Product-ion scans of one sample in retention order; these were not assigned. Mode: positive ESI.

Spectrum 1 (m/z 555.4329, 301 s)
#1 111.043 ... 40
#2 114.091 ... 65
#3 142.085 ... 50
#4 211.144 ... 47
#5 213.066 ... 42
#6 219.080 ... 39
#7 251.081 ... 83
#8 270.181 ... 39
#9 281.111 ... 40
#10 325.138 ... 31
#11 326.242 ... 61
#12 333.079 ... 32
#13 421.128 ... 65
#14 555.434 ... 100

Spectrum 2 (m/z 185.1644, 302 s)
#1 97.968 ... 100
#2 100.931 ... 53
#3 102.023 ... 26
#4 103.055 ... 23
#5 105.069 ... 46
#6 115.002 ... 22
#7 115.052 ... 35
#8 118.940 ... 50
#9 120.065 ... 32
#10 121.065 ... 24
#11 125.047 ... 24
#12 128.059 ... 22
#13 135.045 ... 26
#14 183.090 ... 28

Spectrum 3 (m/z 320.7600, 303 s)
#1 100.111 ... 100
#2 114.090 ... 80
#3 128.106 ... 27
#4 142.086 ... 93
#5 143.089 ... 8
#6 156.101 ... 17
#7 185.165 ... 19
#8 188.176 ... 27
#9 196.133 ... 8
#10 202.191 ... 8
#11 213.160 ... 39
#12 227.175 ... 37
#13 301.259 ... 10
#14 320.760 ... 21

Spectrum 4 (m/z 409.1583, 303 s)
#1 277.117 ... 5
#2 303.095 ... 5
#3 321.105 ... 2
#4 405.163 ... 46
#5 406.166 ... 17
#6 407.168 ... 5
#7 409.158 ... 100

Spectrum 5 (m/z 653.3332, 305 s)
#1 155.069 ... 6
#2 159.045 ... 5
#3 215.105 ... 6
#4 232.133 ... 18
#5 241.154 ... 10
#6 242.159 ... 5
#7 250.144 ... 20
#8 268.155 ... 86
#9 269.158 ... 12
#10 312.189 ... 6
#11 365.169 ... 6
#12 640.856 ... 8
#13 641.355 ... 7
#14 653.336 ... 100

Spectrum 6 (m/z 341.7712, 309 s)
#1 100.111 ... 5
#2 114.090 ... 100
#3 115.094 ... 6
#4 131.128 ... 4
#5 142.086 ... 78
#6 143.089 ... 7
#7 185.165 ... 10
#8 199.180 ... 24
#9 213.167 ... 10
#10 227.175 ... 29
#11 230.197 ... 15
#12 326.253 ... 9
#13 340.260 ... 28
#14 341.771 ... 10

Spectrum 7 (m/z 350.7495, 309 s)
#1 111.043 ... 16
#2 114.090 ... 30
#3 118.067 ... 100
#4 129.053 ... 11
#5 142.086 ... 35
#6 155.070 ... 10
#7 173.042 ... 57
#8 173.081 ... 21
#9 213.161 ... 10
#10 217.107 ... 13
#11 217.137 ... 32
#12 245.133 ... 12
#13 343.281 ... 55
#14 350.749 ... 16

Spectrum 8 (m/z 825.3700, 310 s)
#1 215.107 ... 4
#2 232.133 ... 8
#3 233.117 ... 4
#4 250.144 ... 14
#5 268.154 ... 18
#6 269.156 ... 4
#7 407.181 ... 7
#8 425.191 ... 13
#9 426.193 ... 3
#10 443.202 ... 100
#11 444.206 ... 28
#12 445.207 ... 5

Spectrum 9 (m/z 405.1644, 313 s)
#1 106.064 ... 22
#2 118.064 ... 35
#3 120.080 ... 14
#4 121.075 ... 7
#5 135.091 ... 100
#6 136.094 ... 10
#7 146.059 ... 28
#8 163.086 ... 15
#9 203.155 ... 13
#10 245.187 ... 8
#11 248.176 ... 56
#12 249.178 ... 10
#13 276.172 ... 5
#14 405.164 ... 11

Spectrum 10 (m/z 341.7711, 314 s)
#1 100.111 ... 100
#2 101.114 ... 7
#3 114.090 ... 54
#4 128.106 ... 14
#5 142.086 ... 47
#6 156.101 ... 9
#7 185.165 ... 14
#8 199.180 ... 11
#9 213.162 ... 14
#10 227.175 ... 16
#11 230.198 ... 11
#12 326.248 ... 6
#13 340.260 ... 21
#14 341.770 ... 12

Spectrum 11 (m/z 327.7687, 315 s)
#1 100.111 ... 100
#2 114.090 ... 70
#3 128.107 ... 42
#4 133.086 ... 10
#5 142.085 ... 59
#6 156.101 ... 34
#7 188.176 ... 24
#8 199.181 ... 9
#9 202.191 ... 16
#10 213.160 ... 20
#11 227.176 ... 41
#12 241.191 ... 17
#13 326.244 ... 11
#14 327.767 ... 15

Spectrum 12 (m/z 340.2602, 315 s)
#1 100.111 ... 73
#2 101.114 ... 5
#3 114.090 ... 100
#4 115.094 ... 6
#5 128.106 ... 15
#6 142.086 ... 40
#7 156.102 ... 5
#8 185.165 ... 9
#9 199.180 ... 4
#10 213.161 ... 10
#11 227.177 ... 7
#12 230.198 ... 6
#13 326.249 ... 3
#14 340.262 ... 4

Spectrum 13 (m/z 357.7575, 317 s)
#1 99.042 ... 33
#2 100.111 ... 99
#3 114.090 ... 85
#4 118.067 ... 94
#5 122.064 ... 36
#6 133.085 ... 100
#7 134.026 ... 73
#8 142.086 ... 80
#9 144.076 ... 64
#10 166.090 ... 35
#11 177.113 ... 50
#12 213.160 ... 32
#13 227.176 ... 28
#14 343.281 ... 34

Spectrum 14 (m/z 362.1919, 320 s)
#1 100.111 ... 3
#2 114.090 ... 7
#3 118.068 ... 2
#4 133.085 ... 5
#5 134.025 ... 3
#6 142.086 ... 8
#7 144.077 ... 4
#8 185.165 ... 3
#9 188.177 ... 3
#10 213.160 ... 7
#11 326.243 ... 6
#12 359.183 ... 12
#13 359.684 ... 7
#14 362.191 ... 100

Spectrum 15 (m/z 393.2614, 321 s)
#1 99.043 ... 18
#2 111.043 ... 15
#3 133.085 ... 28
#4 144.078 ... 11
#5 159.092 ... 7
#6 177.113 ... 8
#7 208.100 ... 9
#8 216.102 ... 10
#9 245.165 ... 7
#10 305.157 ... 9
#11 347.167 ... 7
#12 349.184 ... 9
#13 391.194 ... 12
#14 393.260 ... 100

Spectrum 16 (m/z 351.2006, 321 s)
#1 100.110 ... 100
#2 114.090 ... 44
#3 117.069 ... 9
#4 128.106 ... 16
#5 133.085 ... 32
#6 142.086 ... 42
#7 144.076 ... 22
#8 172.109 ... 11
#9 177.112 ... 15
#10 199.181 ... 15
#11 227.179 ... 14
#12 343.281 ... 34
#13 347.207 ... 28
#14 348.212 ... 13

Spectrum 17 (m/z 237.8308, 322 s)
#1 103.052 ... 4
#2 105.069 ... 100
#3 106.072 ... 11
#4 108.080 ... 4
#5 120.043 ... 4
#6 122.096 ... 39
#7 134.060 ... 4
#8 172.112 ... 4
#9 190.122 ... 14
#10 218.118 ... 10
#11 221.128 ... 4

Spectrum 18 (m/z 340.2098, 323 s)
#1 100.111 ... 100
#2 102.066 ... 13
#3 114.090 ... 72
#4 118.068 ... 13
#5 128.106 ... 13
#6 131.048 ... 23
#7 133.085 ... 24
#8 142.086 ... 73
#9 156.101 ... 11
#10 185.164 ... 31
#11 199.180 ... 14
#12 213.160 ... 41
#13 244.214 ... 10
#14 326.245 ... 28

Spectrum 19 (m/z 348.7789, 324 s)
#1 100.111 ... 100
#2 101.114 ... 6
#3 114.090 ... 42
#4 128.106 ... 21
#5 142.085 ... 31
#6 156.102 ... 15
#7 185.164 ... 6
#8 199.180 ... 15
#9 227.176 ... 17
#10 230.197 ... 7
#11 244.213 ... 6
#12 340.261 ... 15
#13 343.281 ... 24
#14 348.778 ... 16

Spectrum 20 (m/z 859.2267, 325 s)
#1 136.061 ... 77
#2 137.064 ... 4
#3 348.070 ... 100
#4 349.073 ... 11
#5 410.026 ... 5
#6 540.035 ... 7
#7 859.228 ... 5

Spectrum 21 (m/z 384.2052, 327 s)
#1 102.066 ... 8
#2 133.085 ... 20
#3 142.085 ... 12
#4 144.075 ... 6
#5 166.089 ... 6
#6 177.112 ... 10
#7 185.164 ... 17
#8 213.160 ... 27
#9 214.163 ... 6
#10 278.219 ... 10
#11 326.244 ... 69
#12 327.247 ... 13
#13 329.266 ... 7
#14 384.204 ... 100

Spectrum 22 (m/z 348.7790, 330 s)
#1 100.111 ... 100
#2 101.114 ... 7
#3 114.090 ... 30
#4 128.106 ... 15
#5 142.086 ... 31
#6 156.102 ... 9
#7 185.164 ... 8
#8 199.180 ... 9
#9 213.160 ... 10
#10 227.177 ... 12
#11 244.213 ... 6
#12 340.260 ... 13
#13 343.282 ... 12
#14 348.778 ... 12

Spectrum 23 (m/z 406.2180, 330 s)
#1 111.043 ... 1
#2 122.064 ... 1
#3 133.085 ... 5
#4 144.076 ... 3
#5 166.090 ... 3
#6 177.112 ... 2
#7 188.104 ... 2
#8 210.116 ... 1
#9 392.237 ... 1
#10 403.208 ... 5
#11 403.711 ... 3
#12 404.203 ... 3
#13 404.703 ... 1
#14 406.218 ... 100

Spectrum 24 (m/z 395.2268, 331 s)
#1 102.066 ... 11
#2 124.080 ... 7
#3 133.085 ... 100
#4 134.089 ... 6
#5 144.076 ... 77
#6 155.099 ... 10
#7 166.090 ... 51
#8 177.112 ... 37
#9 188.104 ... 19
#10 210.116 ... 12
#11 221.139 ... 14
#12 392.252 ... 21
#13 392.754 ... 17
#14 393.245 ... 12

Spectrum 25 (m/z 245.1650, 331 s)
#1 105.069 ... 10
#2 115.053 ... 9
#3 127.053 ... 6
#4 128.061 ... 51
#5 129.069 ... 66
#6 130.072 ... 7
#7 155.060 ... 12
#8 157.064 ... 100
#9 158.068 ... 11

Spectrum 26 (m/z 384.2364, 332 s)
#1 102.066 ... 14
#2 124.080 ... 11
#3 133.085 ... 30
#4 134.026 ... 100
#5 135.029 ... 3
#6 136.023 ... 3
#7 146.094 ... 4
#8 155.099 ... 8
#9 165.999 ... 7
#10 173.042 ... 11
#11 177.113 ... 11
#12 384.238 ... 3

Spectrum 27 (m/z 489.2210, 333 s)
#1 97.027 ... 32
#2 136.061 ... 100
#3 144.065 ... 8
#4 157.065 ... 20
#5 213.159 ... 10
#6 232.134 ... 8
#7 343.284 ... 10
#8 379.246 ... 10
#9 426.245 ... 20
#10 449.193 ... 9
#11 486.256 ... 15
#12 486.759 ... 9
#13 487.254 ... 12
#14 489.221 ... 90

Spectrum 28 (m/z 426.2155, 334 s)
#1 96.043 ... 15
#2 111.042 ... 15
#3 122.064 ... 15
#4 126.054 ... 45
#5 133.085 ... 96
#6 136.061 ... 100
#7 144.066 ... 58
#8 166.090 ... 37
#9 177.112 ... 28
#10 188.103 ... 18
#11 236.164 ... 15
#12 336.213 ... 18
#13 348.070 ... 85
#14 426.216 ... 48

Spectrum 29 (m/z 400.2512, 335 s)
#1 109.075 ... 2
#2 159.092 ... 4
#3 188.071 ... 6
#4 196.107 ... 2
#5 205.097 ... 3
#6 213.134 ... 3
#7 251.170 ... 3
#8 253.166 ... 2
#9 298.223 ... 2
#10 307.211 ... 25
#11 307.712 ... 8
#12 308.213 ... 2
#13 343.245 ... 2
#14 400.251 ... 100

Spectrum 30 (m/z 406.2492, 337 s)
#1 102.066 ... 52
#2 111.071 ... 6
#3 124.080 ... 37
#4 129.054 ... 6
#5 133.085 ... 100
#6 146.093 ... 15
#7 149.070 ... 8
#8 155.098 ... 32
#9 177.112 ... 38
#10 199.124 ... 7
#11 221.139 ... 8
#12 227.127 ... 7
#13 245.138 ... 14
#14 277.119 ... 6

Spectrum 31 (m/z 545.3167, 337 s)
#1 111.042 ... 10
#2 131.068 ... 11
#3 133.085 ... 100
#4 155.069 ... 10
#5 175.096 ... 11
#6 177.111 ... 33
#7 195.123 ... 18
#8 239.148 ... 13
#9 243.122 ... 11
#10 283.176 ... 11
#11 287.150 ... 10
#12 326.243 ... 16
#13 327.201 ... 13
#14 545.315 ... 15

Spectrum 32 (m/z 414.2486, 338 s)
#1 133.085 ... 91
#2 134.026 ... 48
#3 144.076 ... 70
#4 149.071 ... 23
#5 166.090 ... 48
#6 167.082 ... 25
#7 177.112 ... 47
#8 188.103 ... 26
#9 245.138 ... 47
#10 288.029 ... 100
#11 289.036 ... 77
#12 392.252 ... 49
#13 392.755 ... 24
#14 414.251 ... 23

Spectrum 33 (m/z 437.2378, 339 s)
#1 102.067 ... 9
#2 124.080 ... 11
#3 131.069 ... 6
#4 133.085 ... 100
#5 134.088 ... 6
#6 144.076 ... 64
#7 155.099 ... 8
#8 166.090 ... 51
#9 177.112 ... 38
#10 188.103 ... 33
#11 210.117 ... 16
#12 221.139 ... 12
#13 232.131 ... 10
#14 435.222 ... 9

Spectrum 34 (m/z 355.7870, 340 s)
#1 100.111 ... 100
#2 101.114 ... 7
#3 114.090 ... 15
#4 128.107 ... 26
#5 142.085 ... 16
#6 156.101 ... 16
#7 199.180 ... 11
#8 213.159 ... 5
#9 227.176 ... 11
#10 241.192 ... 5
#11 244.213 ... 7
#12 340.261 ... 7
#13 354.277 ... 10
#14 355.787 ... 10

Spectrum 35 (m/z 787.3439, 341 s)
#1 232.133 ... 6
#2 250.143 ... 20
#3 407.181 ... 9
#4 408.169 ... 3
#5 425.191 ... 100
#6 426.195 ... 23
#7 427.197 ... 3

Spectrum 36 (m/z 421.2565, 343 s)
#1 149.059 ... 5
#2 159.044 ... 5
#3 176.056 ... 5
#4 176.069 ... 5
#5 215.106 ... 23
#6 232.133 ... 52
#7 233.117 ... 13
#8 250.143 ... 100
#9 251.147 ... 8
#10 274.071 ... 6
#11 372.144 ... 5
#12 390.154 ... 13
#13 407.181 ... 38
#14 408.166 ... 18

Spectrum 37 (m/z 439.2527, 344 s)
#1 133.086 ... 28
#2 144.077 ... 49
#3 232.133 ... 26
#4 233.119 ... 21
#5 250.143 ... 42
#6 351.157 ... 49
#7 371.116 ... 50
#8 389.132 ... 23
#9 390.155 ... 23
#10 391.247 ... 54
#11 398.250 ... 28
#12 415.245 ... 63
#13 415.750 ... 29
#14 425.190 ... 100

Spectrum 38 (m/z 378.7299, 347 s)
#1 112.085 ... 2
#2 159.092 ... 7
#3 170.093 ... 3
#4 188.070 ... 8
#5 195.149 ... 2
#6 205.096 ... 3
#7 220.143 ... 7
#8 229.148 ... 23
#9 233.164 ... 4
#10 256.165 ... 2
#11 285.690 ... 36
#12 286.191 ... 10
#13 300.203 ... 4
#14 378.729 ... 100

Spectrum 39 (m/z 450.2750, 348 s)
#1 102.066 ... 39
#2 111.071 ... 15
#3 124.080 ... 26
#4 133.085 ... 100
#5 144.063 ... 18
#6 155.098 ... 34
#7 177.113 ... 48
#8 221.137 ... 34
#9 239.147 ... 15
#10 425.190 ... 35
#11 429.164 ... 21
#12 433.195 ... 15
#13 447.174 ... 98
#14 448.174 ... 32

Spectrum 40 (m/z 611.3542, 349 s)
#1 131.069 ... 7
#2 133.085 ... 100
#3 134.087 ... 6
#4 155.069 ... 8
#5 175.096 ... 6
#6 177.112 ... 36
#7 195.123 ... 8
#8 199.097 ... 7
#9 221.138 ... 8
#10 239.148 ... 9
#11 243.123 ... 9
#12 283.176 ... 10
#13 331.176 ... 6
#14 611.355 ... 11

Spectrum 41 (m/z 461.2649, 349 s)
#1 97.027 ... 41
#2 103.039 ... 26
#3 133.086 ... 100
#4 144.072 ... 29
#5 149.039 ... 23
#6 164.077 ... 23
#7 166.091 ... 50
#8 188.103 ... 27
#9 189.076 ... 26
#10 213.046 ... 23
#11 286.205 ... 31
#12 379.247 ... 38
#13 432.258 ... 23
#14 453.209 ... 28

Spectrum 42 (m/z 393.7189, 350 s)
#1 100.073 ... 16
#2 100.110 ... 34
#3 114.091 ... 100
#4 128.105 ... 16
#5 134.027 ... 23
#6 142.086 ... 67
#7 149.024 ... 35
#8 155.084 ... 16
#9 157.065 ... 21
#10 173.060 ... 35
#11 185.165 ... 25
#12 201.055 ... 60
#13 343.284 ... 16
#14 379.245 ... 20

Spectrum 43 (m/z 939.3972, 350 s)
#1 133.085 ... 5
#2 232.134 ... 4
#3 250.143 ... 16
#4 407.181 ... 7
#5 425.192 ... 100
#6 426.196 ... 21
#7 427.195 ... 3

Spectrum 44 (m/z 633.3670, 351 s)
#1 111.043 ... 6
#2 131.070 ... 7
#3 133.085 ... 100
#4 134.089 ... 6
#5 155.070 ... 8
#6 175.097 ... 6
#7 177.112 ... 33
#8 195.123 ... 6
#9 221.139 ... 7
#10 239.149 ... 8
#11 243.123 ... 8
#12 283.176 ... 8
#13 327.201 ... 7
#14 331.174 ... 7

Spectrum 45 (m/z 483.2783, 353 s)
#1 133.085 ... 100
#2 144.076 ... 79
#3 146.092 ... 9
#4 155.099 ... 14
#5 157.065 ... 10
#6 166.090 ... 58
#7 177.111 ... 42
#8 188.103 ... 44
#9 199.126 ... 13
#10 210.116 ... 21
#11 221.140 ... 14
#12 232.129 ... 22
#13 254.143 ... 10
#14 481.261 ... 9

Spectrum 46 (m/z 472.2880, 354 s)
#1 102.066 ... 17
#2 124.080 ... 23
#3 133.085 ... 100
#4 155.099 ... 20
#5 157.064 ... 44
#6 177.112 ... 31
#7 189.132 ... 23
#8 221.138 ... 21
#9 250.143 ... 35
#10 260.073 ... 31
#11 297.074 ... 21
#12 313.751 ... 30
#13 469.218 ... 78
#14 470.229 ... 20

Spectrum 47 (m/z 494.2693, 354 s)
#1 102.066 ... 37
#2 111.071 ... 4
#3 124.080 ... 28
#4 133.085 ... 100
#5 134.088 ... 6
#6 146.093 ... 15
#7 155.098 ... 31
#8 168.107 ... 5
#9 177.112 ... 47
#10 199.125 ... 20
#11 221.138 ... 21
#12 243.152 ... 6
#13 265.164 ... 5
#14 494.270 ... 11

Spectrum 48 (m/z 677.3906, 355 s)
#1 131.070 ... 8
#2 133.085 ... 100
#3 177.112 ... 32
#4 199.096 ... 7
#5 221.138 ... 7
#6 239.148 ... 7
#7 283.175 ... 6
#8 287.149 ... 7
#9 331.175 ... 7
#10 666.374 ... 14
#11 666.874 ... 11
#12 674.357 ... 29
#13 674.861 ... 18
#14 675.361 ... 9

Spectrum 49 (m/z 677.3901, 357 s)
#1 111.043 ... 6
#2 113.058 ... 7
#3 131.070 ... 8
#4 133.085 ... 100
#5 155.069 ... 6
#6 175.096 ... 6
#7 177.112 ... 36
#8 221.139 ... 9
#9 239.148 ... 8
#10 243.123 ... 7
#11 283.175 ... 9
#12 327.201 ... 7
#13 331.175 ... 6
#14 674.355 ... 7

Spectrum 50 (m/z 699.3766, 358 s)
#1 131.070 ... 2
#2 133.085 ... 25
#3 134.088 ... 2
#4 155.070 ... 2
#5 177.112 ... 9
#6 221.138 ... 2
#7 239.148 ... 2
#8 287.149 ... 2
#9 688.386 ... 4
#10 688.888 ... 3
#11 696.369 ... 10
#12 696.874 ... 6
#13 697.376 ... 3
#14 699.377 ... 100

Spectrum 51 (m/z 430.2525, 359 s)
#1 134.026 ... 17
#2 136.042 ... 15
#3 155.069 ... 74
#4 173.081 ... 26
#5 217.107 ... 16
#6 232.134 ... 8
#7 251.147 ... 13
#8 294.115 ... 16
#9 337.211 ... 23
#10 337.714 ... 8
#11 389.180 ... 12
#12 426.196 ... 21
#13 427.198 ... 8
#14 430.252 ... 100

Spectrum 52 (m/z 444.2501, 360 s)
#1 114.090 ... 13
#2 142.086 ... 15
#3 185.165 ... 27
#4 213.160 ... 37
#5 214.163 ... 7
#6 326.244 ... 100
#7 327.248 ... 18
#8 334.762 ... 9
#9 398.254 ... 19
#10 398.754 ... 12
#11 422.255 ... 18
#12 422.756 ... 10
#13 439.328 ... 11
#14 442.350 ... 18

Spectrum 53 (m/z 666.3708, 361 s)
#1 133.086 ... 100
#2 177.113 ... 23
#3 327.203 ... 14
#4 407.177 ... 14
#5 422.258 ... 14
#6 440.841 ... 20
#7 444.252 ... 17
#8 481.261 ... 16
#9 525.291 ... 18
#10 555.433 ... 15
#11 574.299 ... 18
#12 576.263 ... 19
#13 662.353 ... 18
#14 666.378 ... 21

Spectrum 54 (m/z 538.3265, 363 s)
#1 102.066 ... 28
#2 124.080 ... 24
#3 133.085 ... 100
#4 134.088 ... 5
#5 146.093 ... 13
#6 155.098 ... 31
#7 177.112 ... 54
#8 199.126 ... 21
#9 221.139 ... 24
#10 227.128 ... 19
#11 243.151 ... 13
#12 245.140 ... 7
#13 265.165 ... 8
#14 408.167 ... 6

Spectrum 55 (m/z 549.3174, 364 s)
#1 133.085 ... 100
#2 144.076 ... 68
#3 166.090 ... 55
#4 177.112 ... 47
#5 188.103 ... 45
#6 210.117 ... 40
#7 221.140 ... 16
#8 232.129 ... 28
#9 254.143 ... 26
#10 265.165 ... 13
#11 503.265 ... 12
#12 547.293 ... 66
#13 547.627 ... 56
#14 549.313 ... 13

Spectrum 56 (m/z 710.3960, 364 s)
#1 133.085 ... 100
#2 166.086 ... 13
#3 177.113 ... 25
#4 305.156 ... 15
#5 349.183 ... 17
#6 393.210 ... 16
#7 425.192 ... 27
#8 426.194 ... 11
#9 429.145 ... 26
#10 430.147 ... 13
#11 437.236 ... 14
#12 481.260 ... 20
#13 525.289 ... 18
#14 710.398 ... 32

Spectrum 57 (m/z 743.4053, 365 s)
#1 111.043 ... 4
#2 131.070 ... 4
#3 133.085 ... 56
#4 134.089 ... 4
#5 155.069 ... 4
#6 175.097 ... 4
#7 177.112 ... 22
#8 221.138 ... 5
#9 239.148 ... 3
#10 283.175 ... 4
#11 287.149 ... 4
#12 327.202 ... 4
#13 740.394 ... 4
#14 743.403 ... 100

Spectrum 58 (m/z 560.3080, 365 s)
#1 102.066 ... 26
#2 124.080 ... 25
#3 133.085 ... 100
#4 146.093 ... 16
#5 155.099 ... 33
#6 168.107 ... 6
#7 177.112 ... 56
#8 199.125 ... 21
#9 221.138 ... 21
#10 243.151 ... 12
#11 265.164 ... 8
#12 421.274 ... 6
#13 421.774 ... 7
#14 560.308 ... 19

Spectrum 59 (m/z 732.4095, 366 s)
#1 131.070 ... 12
#2 133.085 ... 100
#3 177.112 ... 31
#4 221.138 ... 11
#5 305.158 ... 12
#6 318.173 ... 10
#7 331.174 ... 11
#8 349.184 ... 15
#9 393.211 ... 14
#10 437.236 ... 16
#11 481.261 ... 16
#12 525.292 ... 15
#13 569.312 ... 10
#14 732.411 ... 32

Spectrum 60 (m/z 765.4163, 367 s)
#1 113.059 ... 3
#2 131.069 ... 4
#3 133.085 ... 44
#4 134.089 ... 3
#5 177.112 ... 17
#6 221.139 ... 4
#7 283.175 ... 3
#8 327.201 ... 3
#9 754.426 ... 4
#10 754.926 ... 3
#11 762.407 ... 4
#12 762.924 ... 5
#13 763.432 ... 3
#14 765.416 ... 100

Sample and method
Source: Photorhabdus or Xenorhabdus
Mass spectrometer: impact
Preparation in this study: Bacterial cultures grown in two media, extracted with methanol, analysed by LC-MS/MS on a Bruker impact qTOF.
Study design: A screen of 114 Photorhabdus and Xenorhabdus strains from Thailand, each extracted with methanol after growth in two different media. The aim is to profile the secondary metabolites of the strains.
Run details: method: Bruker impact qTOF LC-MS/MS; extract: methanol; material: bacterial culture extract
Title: PhotoXeno Thai screen
